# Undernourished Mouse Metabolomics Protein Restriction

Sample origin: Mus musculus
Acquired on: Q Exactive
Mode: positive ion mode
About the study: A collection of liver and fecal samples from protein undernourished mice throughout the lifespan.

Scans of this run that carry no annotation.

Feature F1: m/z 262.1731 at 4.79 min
Ion m/z:
127.0792 99.0834 57.0355 113.0629 109.1043 185.1227 81.0723 109.0679 227.1345 83.0517 111.0837 67.0563 69.0721 191.1133
I:
100.00 78.61 37.11 33.08 25.00 14.44 12.78 12.63 8.65 8.36 7.57 7.21 6.62 6.58

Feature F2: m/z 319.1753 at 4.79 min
Ion m/z:
148.0801 166.0913 194.0870 273.1678 301.1634 106.0684 134.0643 124.0797 176.0755 135.0719 319.1721 291.1779 132.0848 136.0798
I:
100.00 84.23 37.33 24.93 21.97 14.18 13.35 6.98 5.98 5.41 5.05 4.75 4.12 4.04

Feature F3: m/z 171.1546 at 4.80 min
Ion m/z:
89.0736 171.1544 72.0466 83.0880 55.0562 148.9811 89.9426 111.0837 130.9704 125.1000 93.0726 107.9536 69.0719 107.0885
I:
100.00 94.53 93.99 33.23 29.25 18.57 12.96 11.55 10.63 9.06 6.86 6.73 5.26 4.81

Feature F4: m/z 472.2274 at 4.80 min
Ion m/z:
107.0524 472.2259 366.1799 154.0909 258.1198 260.1358 177.0597 200.1128 94.0679 136.0795 198.0975 365.1737 306.1591 79.0567
I:
100.00 56.69 36.06 23.67 20.39 19.04 15.93 10.47 8.42 8.32 8.17 6.83 6.22 5.89

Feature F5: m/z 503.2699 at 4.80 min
Ion m/z:
272.1360 366.1806 138.0955 107.0524 503.2688 154.0909 260.1358 254.1251 212.1129 200.1131 94.0679 397.2229 257.1125 136.0798
I:
100.00 33.59 32.57 30.52 12.03 9.60 8.83 7.28 4.61 4.29 4.22 3.27 2.91 2.54

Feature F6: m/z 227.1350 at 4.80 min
Ion m/z:
123.0841 169.0913 121.1046 191.1126 149.1005 163.1167 111.0474 181.1270 109.0683 227.1345 93.0727 83.0517 107.0887 99.0832
I:
100.00 44.56 39.84 31.10 31.08 30.96 28.56 28.22 27.73 24.18 20.07 19.76 19.37 16.86

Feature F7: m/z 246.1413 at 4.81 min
Ion m/z:
109.0681 169.0910 193.1280 135.0844 81.0723 123.1205 211.1390 107.0887 229.1502 123.0842 85.0674 183.1434 175.1171 229.1153
I:
100.00 65.14 52.98 48.93 36.08 35.99 35.25 30.88 28.47 19.04 18.38 17.31 15.98 15.31

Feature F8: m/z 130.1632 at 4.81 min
Ion m/z:
130.1630 88.1147 87.0066 74.0258 57.0719 74.0985 84.0832 78.0009 85.0671 89.9422 113.9667 84.0470 71.9314 86.0990
I:
100.00 50.83 19.27 14.43 10.05 8.78 5.77 5.33 3.19 3.03 2.98 2.71 2.41 1.83

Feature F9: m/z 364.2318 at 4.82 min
Ion m/z:
148.0801 166.0912 319.1758 194.0866 301.1637 97.0677 239.1713 273.1670 109.1045 81.0722 126.0257 221.1602 67.0563 55.0561
I:
100.00 93.55 73.05 47.02 45.97 23.73 21.73 19.75 18.74 17.18 15.71 13.98 12.88 12.82

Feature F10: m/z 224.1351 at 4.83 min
Ion m/z:
224.1348 93.0727 165.0597 79.0566 121.0683 91.0570 58.0671 119.0527 60.0828 113.9671 126.0259 159.9739 95.0520 71.0512
I:
100.00 66.36 33.47 21.56 21.53 17.74 12.14 7.64 7.12 6.32 4.25 4.11 3.95 3.85

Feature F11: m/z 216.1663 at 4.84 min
Ion m/z:
198.1548 69.0720 135.1210 152.1480 107.0886 93.0727 153.1320 97.0676 67.0563 79.0567 95.0885 81.0722 170.1592 100.0786
I:
100.00 32.45 30.44 20.79 13.26 12.41 11.58 9.48 7.86 7.24 7.08 6.26 6.06 5.50

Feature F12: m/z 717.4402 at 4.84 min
Ion m/z:
70.0673 86.0990 229.1614 120.0845 185.1703 72.0830 213.1661 489.2831 277.1268 360.2405 461.2876 132.1060 358.2070 84.0467
I:
100.00 72.46 69.43 66.70 38.16 34.35 25.24 21.25 15.88 12.01 8.06 6.62 4.44 4.04

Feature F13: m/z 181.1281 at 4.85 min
Ion m/z:
123.0842 83.0515 111.0839 181.1278 121.1050 93.0727 163.1170 116.9755 67.0563 135.1204 139.9923 55.0197 95.0884 95.0522
I:
100.00 27.47 24.04 22.56 21.92 16.70 15.66 13.75 12.68 10.42 9.54 9.30 8.59 8.30

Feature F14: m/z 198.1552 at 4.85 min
Ion m/z:
69.0720 198.1549 135.1210 152.1480 107.0889 93.0727 153.1320 67.0563 81.0724 97.0678 79.0566 95.0885 55.0561 83.0880
I:
100.00 90.23 75.44 58.79 37.48 37.45 28.61 25.78 24.90 23.02 19.80 17.60 16.30 16.13

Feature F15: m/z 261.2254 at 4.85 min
Ion m/z:
198.1548 135.1207 216.1659 69.0721 152.1481 83.0517 81.0064
I:
100.00 12.07 11.18 7.50 6.15 5.24 5.13

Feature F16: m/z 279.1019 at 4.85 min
Ion m/z:
279.1015 149.0278 219.0634 201.0526 173.0571 57.0718 121.0320 161.1023 181.2167 132.1688 241.1923 99.0249 67.9130 119.0887
I:
100.00 48.88 34.77 28.20 6.90 3.62 2.37 1.98 1.98 1.95 1.84 1.76 1.71 1.69

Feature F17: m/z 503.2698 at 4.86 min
Ion m/z:
272.1361 138.0956 366.1806 107.0523 503.2688 260.1357 154.0908 254.1255 94.0680 212.1132 136.0797 200.1133 397.2243 257.1123
I:
100.00 44.02 42.29 33.79 14.87 10.53 9.54 6.56 5.09 3.60 3.54 3.42 3.25 2.58

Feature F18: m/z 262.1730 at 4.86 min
Ion m/z:
227.1344 111.0474 191.1124 181.1278 163.1166 209.1235 83.0516 153.1320 111.0837 67.0564 135.1208 145.1057 109.1045 93.0727
I:
100.00 47.73 42.41 36.89 33.15 25.24 15.93 15.64 14.72 13.84 9.75 9.42 9.00 8.95

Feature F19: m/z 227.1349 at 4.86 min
Ion m/z:
111.0474 181.1279 163.1167 83.0517 123.0843 191.1123 153.1319 111.0838 67.0563 55.0197 93.0725 121.1049 227.1328 149.1003
I:
100.00 67.48 55.47 48.95 45.02 39.40 37.40 33.74 32.10 30.54 27.32 26.83 21.81 21.72

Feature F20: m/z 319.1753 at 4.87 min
Ion m/z:
148.0801 166.0912 194.0871 273.1676 301.1636 106.0684 134.0641 124.0796 176.0759 135.0721 136.0799 120.0845 132.0848 105.0729
I:
100.00 80.37 39.75 29.57 19.20 10.85 10.75 7.14 6.25 5.27 5.09 3.85 3.56 3.22

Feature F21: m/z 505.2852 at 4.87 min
Ion m/z:
168.1070 107.0524 399.2393 108.0840 505.2847 274.1519 150.0959 293.1942 214.1291 275.1836 272.1361 273.1391 233.1716 83.0880
I:
100.00 75.20 70.85 56.93 50.59 40.77 25.17 24.79 24.08 23.41 13.45 9.30 8.43 8.07

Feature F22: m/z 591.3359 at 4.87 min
Ion m/z:
343.1753 591.3351 136.0800 164.0756 211.1297 466.2473 225.1451 467.2553 180.1074 283.1526 269.1366 344.1829 210.1215 265.1412
I:
100.00 36.67 17.99 15.70 7.60 6.87 5.63 4.94 4.52 3.63 3.25 2.67 2.09 2.08

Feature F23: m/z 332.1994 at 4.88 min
Ion m/z:
255.1665 81.0724 95.0883 219.1445 237.1556 315.1721 173.1377 93.0727 107.0887 67.0564 191.1492 332.1982 121.0686 159.1217
I:
100.00 77.98 76.27 74.07 71.63 68.99 62.01 51.17 40.31 39.53 39.18 36.65 36.23 33.08

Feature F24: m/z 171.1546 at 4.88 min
Ion m/z:
72.0466 89.0736 171.1542 83.0880 55.0561 111.0838 148.9816 89.9426 125.0998 130.9707 93.0728 69.0720 107.0883 153.0950
I:
100.00 88.92 83.45 28.12 19.48 14.55 9.30 8.80 7.71 7.65 7.64 6.29 4.92 4.81

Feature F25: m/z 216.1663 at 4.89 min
Ion m/z:
198.1549 69.0720 135.1209 152.1483 153.1320 93.0726 107.0890 170.1590 81.0724 97.0677 163.1164 95.0884 67.0563 111.0836
I:
100.00 30.22 24.80 19.96 12.79 11.37 10.52 8.54 8.53 7.51 6.23 6.22 6.21 5.95

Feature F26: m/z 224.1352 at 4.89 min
Ion m/z:
224.1347 93.0727 165.0596 121.0685 79.0566 91.0569 58.0671 60.0826 119.0529 95.0519 113.9671 105.0478 103.0573 159.9743
I:
100.00 66.55 41.41 24.74 23.02 18.85 16.28 8.05 8.05 6.32 4.55 3.85 3.49 3.33

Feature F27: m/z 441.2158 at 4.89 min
Ion m/z:
177.0600 145.0329 265.1627 117.0370 441.2131 149.0644 89.0410 248.1364 72.0830 291.1439 118.9749 370.2457 56.0103
I:
100.00 52.54 35.64 19.56 6.71 6.49 3.44 2.73 2.40 1.56 1.51 1.43 1.12

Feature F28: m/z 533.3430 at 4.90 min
Ion m/z:
126.0258 480.2917 462.2812 337.2609 159.1219 119.0893 81.0724 157.1057 147.1214 161.1375 319.2521 91.0572 95.0883 105.0731
I:
100.00 72.36 56.30 21.52 20.14 13.72 12.74 12.55 12.54 11.19 10.99 10.63 10.28 10.14

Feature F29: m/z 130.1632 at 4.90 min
Ion m/z:
130.1630 88.1147 87.0067 74.0258 74.0986 57.0718 78.0010 84.0833 84.0468 86.0985 113.9670 67.0563 85.0675
I:
100.00 51.22 25.39 12.08 10.08 9.61 6.90 5.24 2.81 2.72 2.71 1.95 1.58

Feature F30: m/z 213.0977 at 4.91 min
Ion m/z:
119.0528 91.0570 213.0973 88.0783 107.0523 167.0909 195.0857 95.0518 67.0562 137.0639 109.0683 170.0777 129.0735 81.0722
I:
100.00 74.41 61.87 29.10 25.44 12.46 11.72 11.72 10.70 10.68 9.64 9.51 9.16 8.92

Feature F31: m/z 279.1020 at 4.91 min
Ion m/z:
279.1016 149.0278 219.0633 201.0525 173.0565 57.0719 97.0676 87.0593 200.1587 67.0564 89.9453 105.0474 100.0079
I:
100.00 50.63 32.96 32.06 5.93 2.85 2.57 2.35 2.05 2.01 1.95 1.90 1.80

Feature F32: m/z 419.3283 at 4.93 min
Ion m/z:
71.0877 149.0278 85.1037 57.0718 127.1517 85.1084 416.6901 227.7513 293.1892 95.0884 272.7328 63.0543
I:
100.00 92.04 54.30 52.83 7.32 7.18 5.66 5.18 5.18 5.11 4.94 3.97

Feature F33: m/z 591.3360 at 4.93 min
Ion m/z:
343.1750 591.3347 164.0755 136.0798 211.1292 225.1451 466.2480 180.1071 283.1524 467.2542 269.1361 265.1411 210.1220 344.1810
I:
100.00 41.89 17.22 16.78 6.92 6.54 4.73 4.24 3.50 3.43 2.29 1.63 1.34 1.23

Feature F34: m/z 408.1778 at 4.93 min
Ion m/z:
105.0366 107.0523 267.0939 69.0356 127.0427 249.0830 231.0719 95.0519 97.0313 79.0565 99.0471 77.0408
I:
100.00 29.44 22.97 8.38 7.26 3.60 3.25 2.17 2.04 1.89 1.19 1.17

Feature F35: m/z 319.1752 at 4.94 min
Ion m/z:
148.0801 166.0912 194.0870 273.1677 301.1628 134.0638 106.0683 124.0795 176.0756 132.0848 136.0798 319.1740 120.0842 135.0717
I:
100.00 75.39 39.26 21.80 16.75 13.42 12.76 9.95 6.93 6.19 6.02 3.92 3.67 3.34

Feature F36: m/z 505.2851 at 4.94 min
Ion m/z:
168.1069 399.2389 107.0522 274.1520 108.0838 272.1365 273.1388 150.0958 505.2827 293.1942 275.1832 214.1291 83.0879 180.1076
I:
100.00 91.11 50.00 49.49 44.53 36.52 30.10 26.10 25.88 22.73 21.26 19.26 8.54 7.93

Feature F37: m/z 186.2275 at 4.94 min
Ion m/z:
186.2271 130.1629 57.0718 119.9786 100.9700 118.9709 74.0985 115.9576 59.9425 162.9722 75.9376 109.0682 117.9733 55.9363
I:
100.00 15.14 10.11 8.94 6.60 6.00 4.46 4.10 3.57 3.37 2.92 2.77 2.76 2.67

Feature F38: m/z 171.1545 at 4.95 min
Ion m/z:
72.0465 171.1542 89.0736 83.0881 55.0562 148.9813 125.0997 111.0839 130.9704 153.0957 93.0726 89.9428 107.0887 107.9536
I:
100.00 98.29 94.73 31.47 25.39 14.93 12.38 10.96 9.09 8.54 6.30 6.24 5.95 4.71

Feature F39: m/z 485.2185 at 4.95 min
Ion m/z:
243.0947 378.1643 244.1026 172.0927 216.0833 379.1725 257.1108 200.0878 244.0799 359.1720 199.0809 371.9960 52.9129
I:
100.00 86.77 16.22 7.28 6.51 6.34 3.53 2.94 2.61 2.58 2.38 1.91 1.20

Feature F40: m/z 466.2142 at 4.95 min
Ion m/z:
180.1074 303.1792 124.0795 466.2100 297.1332 146.0645 138.0959 152.0752 120.0842 164.0751 97.0679 136.1161 110.0745 209.1128
I:
100.00 42.14 19.74 16.89 9.36 8.51 6.82 5.52 5.22 4.19 3.21 2.82 2.70 2.65

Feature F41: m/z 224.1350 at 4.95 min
Ion m/z:
224.1347 93.0727 165.0595 79.0566 121.0684 91.0570 58.0671 60.0827 119.0528 113.9672 95.0520 141.9628 105.0479 200.9780
I:
100.00 60.69 40.01 19.32 19.04 16.44 11.72 7.55 7.17 5.67 5.33 4.69 3.96 3.07

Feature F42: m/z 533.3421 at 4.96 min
Ion m/z:
126.0257 480.2918 462.2811 337.2620 159.1216 498.3041 133.1052 161.1374 81.0723 105.0731 319.2515 147.1210 107.0888 355.2721
I:
100.00 79.25 46.68 19.82 16.33 11.00 10.85 10.38 10.25 9.98 8.89 8.87 8.64 8.53

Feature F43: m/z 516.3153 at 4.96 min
Ion m/z:
126.0258 462.2810 480.2913 337.2625 159.1217 147.1213 161.1371 107.0887 93.0726 105.0731 355.2734 199.1540 119.0892 319.2519
I:
100.00 50.05 36.96 23.12 14.29 12.65 12.40 11.27 11.25 11.02 10.85 10.73 10.30 10.10

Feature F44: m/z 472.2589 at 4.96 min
Ion m/z:
180.1073 347.1701 303.1790 472.2586 124.0796 138.0956 108.0476 168.0703 86.0991 120.0846 121.0921 162.0963 96.0837 110.0998
I:
100.00 27.78 26.34 9.41 8.87 6.68 6.37 5.43 3.99 3.89 2.65 2.30 1.88 1.51

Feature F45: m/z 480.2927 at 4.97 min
Ion m/z:
126.0257 462.2819 337.2627 480.2902 161.1375 159.1213 147.1211 119.0890 105.0730 95.0883 81.0723 93.0726 67.0563 355.2743
I:
100.00 37.55 25.05 21.50 18.65 18.46 16.85 14.95 14.00 12.72 12.71 10.61 10.03 9.83

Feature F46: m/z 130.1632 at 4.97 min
Ion m/z:
130.1630 88.1147 74.0258 87.0067 74.0985 57.0718 84.0832 78.0011 85.0675 89.9424 113.9674 109.1089 87.9075 84.0466
I:
100.00 51.71 15.91 14.36 9.41 9.30 6.47 5.01 2.83 2.07 1.95 1.95 1.69 1.61

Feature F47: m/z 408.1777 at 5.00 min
Ion m/z:
105.0366 107.0523 267.0941 69.0356 127.0428 249.0839 231.0717 95.0520 79.0566 77.0408 99.0471 97.0313 113.0629 123.0479
I:
100.00 28.76 27.03 8.12 7.60 3.80 3.67 2.51 1.90 1.45 1.39 1.27 1.18 1.15

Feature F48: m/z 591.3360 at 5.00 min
Ion m/z:
343.1750 591.3348 164.0754 136.0800 466.2451 211.1291 225.1452 180.1072 299.1471 283.1530 435.9121 71.9774 171.0851
I:
100.00 47.53 17.80 15.22 7.77 7.02 6.62 4.13 3.66 3.42 1.67 1.51 1.48

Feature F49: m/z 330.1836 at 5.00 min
Ion m/z:
107.0887 205.1648 149.1369 121.1048 93.0727 95.0883 109.1044 81.0723 187.1536 126.0257 208.0700 330.1815 177.1689 69.0720
I:
100.00 88.72 80.52 52.49 50.93 41.19 31.45 30.44 29.49 24.49 22.64 21.96 21.79 21.74

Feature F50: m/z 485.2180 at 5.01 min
Ion m/z:
243.0947 378.1642 216.0836 172.0919 244.1021 379.1721 257.1104 200.0876 186.1078 199.0803 214.1037 253.8656 405.1246 355.1938
I:
100.00 75.49 10.11 8.98 8.93 4.44 4.12 3.20 2.98 1.96 1.74 1.58 1.49 1.35

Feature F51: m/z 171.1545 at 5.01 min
Ion m/z:
171.1542 72.0465 89.0736 83.0879 55.0562 111.0835 148.9815 125.0998 89.9425 93.0727 107.0885 107.9537 130.9707 100.1152
I:
100.00 98.73 96.92 34.08 27.34 14.32 12.93 10.02 7.37 6.98 6.69 6.40 5.22 3.53

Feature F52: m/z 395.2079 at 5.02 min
Ion m/z:
271.1280 395.2077 272.1359 226.1291 212.1133 124.0795 198.0975 120.0844 254.1250 121.0921 270.1200 96.0836 236.1134 255.0963
I:
100.00 87.94 58.89 38.96 29.32 21.01 16.24 14.34 8.22 4.81 4.03 3.91 3.71 3.69

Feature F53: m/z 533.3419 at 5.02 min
Ion m/z:
126.0257 480.2916 462.2806 337.2621 159.1216 105.0730 161.1373 147.1213 133.1052 498.3031 199.1539 119.0892 319.2515 95.0884
I:
100.00 75.88 46.58 20.43 16.87 11.85 11.16 10.89 10.06 9.53 9.26 9.20 8.98 8.68

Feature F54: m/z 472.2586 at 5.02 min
Ion m/z:
180.1072 347.1700 303.1791 124.0794 472.2574 138.0955 168.0704 108.0476 120.0844 121.0919 162.0963 136.1160 140.0747 150.0592
I:
100.00 29.74 20.83 9.57 8.97 6.87 6.51 6.04 4.33 2.39 1.57 1.24 1.19 1.06

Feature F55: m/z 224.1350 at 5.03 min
Ion m/z:
224.1347 93.0727 165.0595 121.0684 79.0566 91.0570 58.0671 60.0828 119.0527 95.0519 113.9671 105.0478 103.0572 53.0404
I:
100.00 70.61 38.45 23.21 23.12 18.70 11.25 10.49 10.25 4.74 3.88 2.99 2.94 2.74

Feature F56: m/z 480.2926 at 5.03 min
Ion m/z:
126.0257 462.2807 337.2621 480.2924 159.1215 81.0723 95.0884 105.0731 147.1211 119.0892 107.0887 145.1057 93.0726 161.1372
I:
100.00 30.81 22.20 17.81 15.38 12.10 11.06 10.86 9.89 9.45 9.11 8.94 8.74 8.72

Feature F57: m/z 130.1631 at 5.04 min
Ion m/z:
130.1630 88.1147 87.0066 74.0258 74.0987 57.0718 113.9671 84.0836 84.0469 107.9538 85.0168 84.9099 67.9322
I:
100.00 49.17 20.24 12.68 10.22 6.69 5.30 2.21 2.10 1.85 1.58 1.57 1.40

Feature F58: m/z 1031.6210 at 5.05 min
Ion m/z:
126.0257 480.2917 462.2806 159.1218 161.1371 147.1213 337.2627 498.3063 319.2502 108.0143 105.0730 119.0892 81.0722 173.1371
I:
100.00 80.57 33.91 12.55 10.66 10.44 10.41 10.10 9.62 9.03 8.93 8.79 7.05 6.95

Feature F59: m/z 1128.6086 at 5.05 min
Ion m/z:
126.0258 462.2821 498.3029 480.2919 337.2617 209.1388 516.3125 319.2515 227.1492 159.1216 185.1379 199.1544 533.3405 81.0723
I:
100.00 89.94 75.34 55.08 51.76 32.67 31.49 30.71 28.08 20.48 20.08 18.26 17.10 16.96

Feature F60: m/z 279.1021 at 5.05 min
Ion m/z:
279.1014 149.0278 219.0634 201.0525 173.0563 57.0718 97.0676 67.0560
I:
100.00 55.27 46.24 34.18 7.12 2.23 1.96 1.84
